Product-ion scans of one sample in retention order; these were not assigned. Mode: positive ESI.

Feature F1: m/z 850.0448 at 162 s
abundant, 50-100% | 808.000
less abundant, 15-50% | 809.012,850.048
low abundance, 0-15% | 140.069,249.987,254.047,321.192,334.978,335.122,543.949,550.810,564.985,675.976,807.905

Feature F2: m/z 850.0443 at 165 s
abundant, 50-100% | 808.000
less abundant, 15-50% | 808.998,850.051
low abundance, 0-15% | 115.043,236.943,327.219,339.951,434.875,650.396,657.064,675.985,690.137,784.695,846.405

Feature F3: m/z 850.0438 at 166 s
abundant, 50-100% | 808.001
less abundant, 15-50% | 245.938,543.968,675.983,809.009,850.041
low abundance, 0-15% | 83.029,175.987,471.095,520.951,583.958,626.913,655.957,809.045

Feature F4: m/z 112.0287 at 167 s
abundant, 50-100% | 112.030
less abundant, 15-50% | 75.006,84.015,90.017,93.022,97.027,99.017,109.029
low abundance, 0-15% | 88.022,90.944,110.017

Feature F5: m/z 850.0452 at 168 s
abundant, 50-100% | 807.999
less abundant, 15-50% | 563.965,850.055
low abundance, 0-15% | 342.012,355.961,450.027,516.975,525.969,657.743,675.977,727.424,807.933,809.029,809.497

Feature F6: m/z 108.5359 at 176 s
abundant, 50-100% | 87.004
less abundant, 15-50% | 77.004,86.004,95.028,96.010,105.019

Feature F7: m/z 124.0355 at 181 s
abundant, 50-100% | 88.025,112.022,113.962,121.013
less abundant, 15-50% | 80.049,124.035

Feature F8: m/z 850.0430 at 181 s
abundant, 50-100% | 808.002
less abundant, 15-50% | 850.046
low abundance, 0-15% | 288.000,302.198,317.953,352.845,373.941,422.050,451.955,480.489,675.988,720.391,807.866,809.010

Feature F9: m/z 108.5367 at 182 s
abundant, 50-100% | 86.006
less abundant, 15-50% | 87.001,96.009,96.121,99.947

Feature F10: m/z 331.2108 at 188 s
abundant, 50-100% | 331.210
low abundance, 0-15% | 114.029,149.046,149.061,216.026,217.075,241.001,250.944,257.007,273.090,276.963,289.992,302.036,329.186

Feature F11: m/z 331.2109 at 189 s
abundant, 50-100% | 331.208
less abundant, 15-50% | 149.059,329.204
low abundance, 0-15% | 109.054,196.864,197.031,202.964,219.925,220.990,248.002,263.065,282.887,296.096,304.183

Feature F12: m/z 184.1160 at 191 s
abundant, 50-100% | 159.970
less abundant, 15-50% | 97.968,113.966,141.962,152.943,161.098,163.119,179.106,184.119
low abundance, 0-15% | 75.027,112.025,125.990,127.044,141.078

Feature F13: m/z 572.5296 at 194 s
abundant, 50-100% | 526.506
less abundant, 15-50% | 131.000,149.016,527.010
low abundance, 0-15% | 100.993,301.946,363.944,428.069,431.932,433.482,442.354,526.456,535.504,554.021

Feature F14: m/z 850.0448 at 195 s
abundant, 50-100% | 808.004,850.046
less abundant, 15-50% | 675.980,676.987
low abundance, 0-15% | 226.126,231.912,276.975,344.061,545.812,563.970,625.051,675.896,807.929,809.000

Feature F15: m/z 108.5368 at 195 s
abundant, 50-100% | 77.993,85.011,96.010

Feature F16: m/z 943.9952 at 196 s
abundant, 50-100% | 943.991
less abundant, 15-50% | 652.906
low abundance, 0-15% | 84.045,385.930,406.896,449.456,450.922,515.490,540.323,582.982,589.306,630.354,654.874,666.409

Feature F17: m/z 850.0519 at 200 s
abundant, 50-100% | 807.998
less abundant, 15-50% | 809.014
low abundance, 0-15% | 312.983,329.981,426.763,548.412,573.814,578.894,644.102,655.984,656.541,675.981,705.926,767.446

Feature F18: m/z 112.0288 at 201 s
abundant, 50-100% | 112.030
less abundant, 15-50% | 99.022,109.019
low abundance, 0-15% | 93.022,97.013,97.025,110.016

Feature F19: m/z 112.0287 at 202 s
abundant, 50-100% | 112.028
less abundant, 15-50% | 93.019,99.022
low abundance, 0-15% | 88.026,97.018,97.050,100.017,107.012,109.021

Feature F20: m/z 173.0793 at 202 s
abundant, 50-100% | 150.012,173.078
less abundant, 15-50% | 114.052,132.002
low abundance, 0-15% | 115.036,116.973,122.021,131.927,143.967,143.997,149.945,150.936,162.988

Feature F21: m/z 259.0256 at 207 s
abundant, 50-100% | 223.051
less abundant, 15-50% | 131.003,149.013,167.027,168.974,202.997,224.054
low abundance, 0-15% | 133.103,167.004,184.989,199.942,239.244,255.039,257.251

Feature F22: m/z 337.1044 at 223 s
abundant, 50-100% | 337.109
low abundance, 0-15% | 132.005,151.010,168.974,173.011,174.004,221.124,229.075,242.038,260.897,263.006,271.023,305.987,331.212

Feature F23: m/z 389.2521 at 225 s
abundant, 50-100% | 389.252
low abundance, 0-15% | 113.066,184.983,262.944,295.188,298.976,312.910,319.086,331.221,341.197,371.230,372.943,386.984,387.237

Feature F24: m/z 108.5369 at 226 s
abundant, 50-100% | 98.513
less abundant, 15-50% | 87.004
low abundance, 0-15% | 95.521,96.007,97.513,99.529,106.529

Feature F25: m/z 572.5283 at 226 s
abundant, 50-100% | 526.511
low abundance, 0-15% | 151.006,263.141,297.963,394.472,404.489,414.084,514.065,518.866,525.898,526.947,527.005,535.510,545.952

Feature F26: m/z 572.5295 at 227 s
abundant, 50-100% | 526.505
less abundant, 15-50% | 527.009
low abundance, 0-15% | 131.000,167.023,387.952,398.013,458.478,461.001,471.095,479.869,506.505,515.429,526.467,547.525

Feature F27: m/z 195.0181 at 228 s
abundant, 50-100% | 124.022,135.039,177.011,180.014,185.018,186.023
less abundant, 15-50% | 97.992,126.971,131.000,136.052,151.938,170.964,178.047,188.972

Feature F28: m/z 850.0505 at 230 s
abundant, 50-100% | 807.999
less abundant, 15-50% | 809.008,850.044
low abundance, 0-15% | 187.141,195.119,245.938,317.130,330.964,368.953,395.328,554.820,655.548,733.456,764.982

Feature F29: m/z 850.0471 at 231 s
abundant, 50-100% | 808.005
less abundant, 15-50% | 563.982,809.002,850.046
low abundance, 0-15% | 300.933,389.859,562.144,620.385,629.031,638.856,675.966,717.313,807.837,848.474

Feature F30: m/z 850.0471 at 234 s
abundant, 50-100% | 807.997
less abundant, 15-50% | 675.978,846.122,850.056
low abundance, 0-15% | 143.047,363.844,372.213,531.008,579.549,602.653,685.380,685.436,807.922,809.009

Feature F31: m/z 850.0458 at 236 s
abundant, 50-100% | 808.004
less abundant, 15-50% | 809.005,850.053
low abundance, 0-15% | 149.076,260.992,317.925,566.006,577.478,640.855,675.965,690.785,709.379,810.798,843.911

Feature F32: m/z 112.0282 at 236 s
abundant, 50-100% | 112.029
less abundant, 15-50% | 88.024,93.020
low abundance, 0-15% | 84.012,91.027,96.011,99.020,100.034,106.031,108.026

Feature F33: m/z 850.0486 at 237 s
abundant, 50-100% | 807.997
less abundant, 15-50% | 832.602,850.053
low abundance, 0-15% | 129.103,245.941,350.977,419.380,478.251,536.344,583.976,634.782,668.351,809.001,845.872

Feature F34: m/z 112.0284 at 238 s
abundant, 50-100% | 112.028
less abundant, 15-50% | 88.023,93.020
low abundance, 0-15% | 75.011,79.017,90.016,92.902,97.030,99.011,106.015,109.021

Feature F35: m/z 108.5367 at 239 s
abundant, 50-100% | 87.004,96.013
less abundant, 15-50% | 86.977

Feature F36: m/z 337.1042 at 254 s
abundant, 50-100% | 337.103
low abundance, 0-15% | 125.112,157.009,169.022,194.922,198.016,211.008,232.964,235.970,257.005,263.942,275.003,281.017,293.988

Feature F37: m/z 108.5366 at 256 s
abundant, 50-100% | 87.004,96.009
less abundant, 15-50% | 82.011,95.031,98.015

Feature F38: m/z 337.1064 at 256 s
abundant, 50-100% | 337.102
low abundance, 0-15% | 150.013,179.012,205.997,222.010,240.993,241.896,263.003,272.974,289.993,294.886,318.940,319.049,335.032

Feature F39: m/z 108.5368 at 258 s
abundant, 50-100% | 98.512
less abundant, 15-50% | 87.003,97.514
low abundance, 0-15% | 75.008,93.019,104.532,105.690,106.520

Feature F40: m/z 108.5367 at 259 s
abundant, 50-100% | 98.512
less abundant, 15-50% | 87.003,96.010,97.514
low abundance, 0-15% | 77.003,98.143

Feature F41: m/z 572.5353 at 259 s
abundant, 50-100% | 526.509
less abundant, 15-50% | 149.012,527.011
low abundance, 0-15% | 113.977,215.922,259.928,344.422,413.480,434.475,442.488,443.992,460.991,476.990,543.498

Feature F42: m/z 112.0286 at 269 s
abundant, 50-100% | 112.030
less abundant, 15-50% | 93.022
low abundance, 0-15% | 88.958,96.959,99.016,103.024,106.016

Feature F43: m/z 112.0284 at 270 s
abundant, 50-100% | 93.021,112.030
less abundant, 15-50% | 97.029,99.022
low abundance, 0-15% | 88.029,98.030,107.013

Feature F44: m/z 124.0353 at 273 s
abundant, 50-100% | 124.038
less abundant, 15-50% | 96.044

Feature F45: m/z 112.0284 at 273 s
abundant, 50-100% | 112.029
less abundant, 15-50% | 93.020
low abundance, 0-15% | 80.023,88.005,90.013

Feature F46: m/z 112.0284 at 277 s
abundant, 50-100% | 112.028
less abundant, 15-50% | 84.017,93.022,97.027
low abundance, 0-15% | 99.020,106.008,106.032

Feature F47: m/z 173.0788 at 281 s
abundant, 50-100% | 150.016
less abundant, 15-50% | 173.079
low abundance, 0-15% | 104.006,108.994,115.026,122.012,131.929,137.012,140.949,149.936,150.993,153.961,154.085,164.997

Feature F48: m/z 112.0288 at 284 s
abundant, 50-100% | 112.030
less abundant, 15-50% | 88.026,99.025,102.025
low abundance, 0-15% | 79.018,84.019,90.950,97.027,98.024,100.035

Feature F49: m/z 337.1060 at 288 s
abundant, 50-100% | 337.106
low abundance, 0-15% | 149.013,193.989,220.953,250.062,263.011,271.121,278.059,282.894,299.954,301.034,309.962,310.969,335.222

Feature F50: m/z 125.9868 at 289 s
abundant, 50-100% | 84.960
less abundant, 15-50% | 102.970,120.982
low abundance, 0-15% | 97.028,99.987,109.036,114.030

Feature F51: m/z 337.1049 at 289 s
abundant, 50-100% | 337.108
less abundant, 15-50% | 223.045
low abundance, 0-15% | 156.016,184.986,197.016,214.985,254.991,264.008,279.042,288.974,289.861,317.028,335.125,335.215

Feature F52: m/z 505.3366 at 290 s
abundant, 50-100% | 505.335
low abundance, 0-15% | 135.887,137.071,220.948,243.882,312.994,326.995,331.955,332.757,373.072,417.446,427.445,439.965,481.034

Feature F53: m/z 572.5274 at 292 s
abundant, 50-100% | 526.504,527.010
less abundant, 15-50% | 401.769,547.022
low abundance, 0-15% | 208.964,250.923,344.968,364.970,375.967,457.052,489.011,512.178,529.012,535.514

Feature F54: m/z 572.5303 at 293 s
abundant, 50-100% | 526.512
less abundant, 15-50% | 527.018
low abundance, 0-15% | 149.016,212.968,286.906,315.928,360.909,428.059,443.264,506.577,526.945,547.028,556.011,565.961

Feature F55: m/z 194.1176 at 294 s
abundant, 50-100% | 194.120
less abundant, 15-50% | 131.004,135.043,174.995,186.986
low abundance, 0-15% | 140.980,148.973,149.013,150.956,151.029,155.017,157.043

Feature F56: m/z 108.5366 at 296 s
abundant, 50-100% | 87.001,90.949,96.012,98.024
less abundant, 15-50% | 95.016

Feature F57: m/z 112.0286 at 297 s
abundant, 50-100% | 112.028
less abundant, 15-50% | 88.021,93.022,99.021
low abundance, 0-15% | 84.016,88.006,89.021,90.017,93.006,97.009,97.031,98.009,100.032,102.027

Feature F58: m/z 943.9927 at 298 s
abundant, 50-100% | 943.992
less abundant, 15-50% | 356.872,939.935,940.296
low abundance, 0-15% | 101.069,178.002,230.124,250.162,275.033,294.942,375.435,395.912,568.345,925.954

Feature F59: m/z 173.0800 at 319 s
abundant, 50-100% | 150.015
less abundant, 15-50% | 122.015,131.930,149.940,173.080
low abundance, 0-15% | 99.082,112.042,130.010,132.001,147.190,147.966,150.995,165.010,169.986

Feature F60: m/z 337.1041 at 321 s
abundant, 50-100% | 337.107
less abundant, 15-50% | 121.030,177.018,195.017,283.008
low abundance, 0-15% | 80.947,191.035,230.983,242.010,262.916,284.995,291.140,321.189,324.170

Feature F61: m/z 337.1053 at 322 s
abundant, 50-100% | 337.101
less abundant, 15-50% | 222.986,250.952
low abundance, 0-15% | 127.017,149.012,189.164,228.958,244.899,289.167,311.142,313.208,314.006,321.072,335.179

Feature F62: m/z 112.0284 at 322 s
abundant, 50-100% | 112.029
less abundant, 15-50% | 93.021
low abundance, 0-15% | 84.018,88.025,100.034,102.028

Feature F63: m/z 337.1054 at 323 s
abundant, 50-100% | 337.105
less abundant, 15-50% | 330.966
low abundance, 0-15% | 83.088,125.972,136.951,166.983,187.981,235.004,262.921,276.993,299.047,302.106,311.101,319.285

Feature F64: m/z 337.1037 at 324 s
abundant, 50-100% | 337.104
less abundant, 15-50% | 224.984
low abundance, 0-15% | 99.987,158.927,169.004,184.979,230.949,247.992,271.968,299.008,301.236,314.139,330.924,331.252

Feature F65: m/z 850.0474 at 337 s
abundant, 50-100% | 807.998
less abundant, 15-50% | 809.001,850.048
low abundance, 0-15% | 136.062,241.874,314.170,439.258,594.613,675.958,736.385,757.805,774.525,810.007,846.513

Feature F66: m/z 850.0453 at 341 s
abundant, 50-100% | 808.006
less abundant, 15-50% | 809.007,850.044
low abundance, 0-15% | 333.858,337.957,401.187,510.854,513.024,536.411,543.957,566.889,675.857,692.904,807.836

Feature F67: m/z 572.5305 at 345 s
abundant, 50-100% | 526.509
less abundant, 15-50% | 429.985,527.003
low abundance, 0-15% | 149.014,315.933,325.003,337.213,421.438,434.949,451.947,511.575,526.438,528.998,547.544

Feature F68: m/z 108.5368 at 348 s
abundant, 50-100% | 98.512
less abundant, 15-50% | 87.003
low abundance, 0-15% | 96.006,105.162,105.512

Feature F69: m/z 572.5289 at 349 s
abundant, 50-100% | 526.499
less abundant, 15-50% | 422.931,527.015
low abundance, 0-15% | 294.991,296.975,309.984,310.995,384.902,422.458,449.892,483.079,492.917,506.999,513.228

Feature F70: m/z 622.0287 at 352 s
abundant, 50-100% | 622.030
low abundance, 0-15% | 212.919,245.934,248.916,287.949,289.946,339.990,373.959,393.974,413.951,475.990,511.486,540.013,558.036

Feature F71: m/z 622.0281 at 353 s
abundant, 50-100% | 622.029
low abundance, 0-15% | 243.940,247.914,267.940,275.969,309.949,310.940,311.944,413.929,413.973,450.939,455.981,540.009,558.028

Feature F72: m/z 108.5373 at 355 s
abundant, 50-100% | 87.005,96.011,105.013
less abundant, 15-50% | 99.945,106.014,106.033

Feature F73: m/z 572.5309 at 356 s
abundant, 50-100% | 526.506
less abundant, 15-50% | 250.970,338.959,454.836,464.921,474.121,518.945,546.967
low abundance, 0-15% | 149.015,227.030,290.004,321.930,535.005,550.081

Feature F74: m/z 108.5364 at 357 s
abundant, 50-100% | 87.005,96.011
less abundant, 15-50% | 77.998,95.008,95.990,97.011,98.029

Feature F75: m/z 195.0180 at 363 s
abundant, 50-100% | 135.045
less abundant, 15-50% | 77.040,112.990,131.006,136.995,157.007,167.019,167.071,174.959,181.078
low abundance, 0-15% | 96.091,159.991,177.027,189.019

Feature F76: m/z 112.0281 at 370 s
abundant, 50-100% | 112.028
less abundant, 15-50% | 93.020,98.004,106.120,109.033,110.017
low abundance, 0-15% | 83.990,97.029,100.117

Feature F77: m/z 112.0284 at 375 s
abundant, 50-100% | 112.029
less abundant, 15-50% | 79.019,93.020,97.009,99.025,107.013,109.020,110.013
low abundance, 0-15% | 83.051,84.014,88.022,89.005,104.032

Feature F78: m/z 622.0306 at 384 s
abundant, 50-100% | 622.029
low abundance, 0-15% | 212.916,245.939,274.937,291.938,309.950,373.968,383.020,393.967,455.991,477.983,540.005,559.026,591.957

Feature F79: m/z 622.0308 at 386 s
abundant, 50-100% | 622.028
low abundance, 0-15% | 140.066,247.935,309.951,329.967,349.961,413.968,453.039,477.987,497.019,540.007,556.001,570.481,619.233

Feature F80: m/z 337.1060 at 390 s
abundant, 50-100% | 337.104
low abundance, 0-15% | 123.115,149.010,167.996,169.020,239.828,249.018,268.936,277.017,282.008,302.970,306.971,313.198,318.010

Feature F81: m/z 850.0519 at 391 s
abundant, 50-100% | 808.003
less abundant, 15-50% | 319.176,809.004,850.043
low abundance, 0-15% | 234.956,247.938,434.914,560.094,593.928,605.407,616.073,785.963,846.186,846.628

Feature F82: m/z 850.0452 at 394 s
abundant, 50-100% | 808.001
less abundant, 15-50% | 675.967,809.011,850.053
low abundance, 0-15% | 239.964,334.943,343.787,455.655,457.957,572.974,685.503,686.796,694.010,783.898

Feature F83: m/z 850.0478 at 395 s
abundant, 50-100% | 808.002
less abundant, 15-50% | 786.092,809.010,850.056
low abundance, 0-15% | 245.940,432.875,459.865,460.992,552.738,645.612,675.977,806.522,845.969,846.285

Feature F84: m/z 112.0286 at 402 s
abundant, 50-100% | 99.019,106.015,112.030
less abundant, 15-50% | 79.018,88.004,88.024,93.017,97.029,100.013,100.034,103.018,107.011,109.017,110.005

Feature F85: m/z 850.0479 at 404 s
abundant, 50-100% | 808.004
less abundant, 15-50% | 807.944,809.003,850.047
low abundance, 0-15% | 86.091,140.073,295.052,309.189,478.317,509.012,642.793,666.932,845.986,847.037

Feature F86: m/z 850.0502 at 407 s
abundant, 50-100% | 808.001
less abundant, 15-50% | 212.105,655.988,809.013,850.046
low abundance, 0-15% | 149.026,397.797,492.876,522.386,529.772,571.689,608.925,810.257,828.611

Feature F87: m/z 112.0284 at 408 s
abundant, 50-100% | 100.013,106.014,109.018,112.029
less abundant, 15-50% | 88.015,93.018,94.024,97.012,98.004,99.022,102.022,108.983,109.037
low abundance, 0-15% | 90.945

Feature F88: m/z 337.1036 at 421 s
abundant, 50-100% | 337.104
less abundant, 15-50% | 195.125,331.179
low abundance, 0-15% | 136.010,177.016,182.954,190.962,223.982,269.928,285.010,298.975,314.952,319.365,335.228

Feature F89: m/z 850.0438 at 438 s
abundant, 50-100% | 807.999
less abundant, 15-50% | 808.976,809.035,850.049
low abundance, 0-15% | 173.992,175.984,412.152,462.006,675.982,683.806,730.995,755.415,807.861,807.946

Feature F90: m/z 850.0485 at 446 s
abundant, 50-100% | 808.009
low abundance, 0-15% | 198.089,466.044,673.233,715.073,728.238,734.911,765.054,789.258,789.722,807.056,808.979,827.057,839.273

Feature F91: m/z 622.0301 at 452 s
abundant, 50-100% | 622.027
low abundance, 0-15% | 90.976,267.945,287.950,329.964,374.100,393.967,413.978,425.408,425.876,429.142,475.999,540.011,573.020

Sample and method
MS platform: maXis
Study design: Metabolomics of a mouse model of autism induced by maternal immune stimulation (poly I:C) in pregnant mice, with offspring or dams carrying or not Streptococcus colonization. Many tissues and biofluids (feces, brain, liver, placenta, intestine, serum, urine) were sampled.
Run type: blank
Study: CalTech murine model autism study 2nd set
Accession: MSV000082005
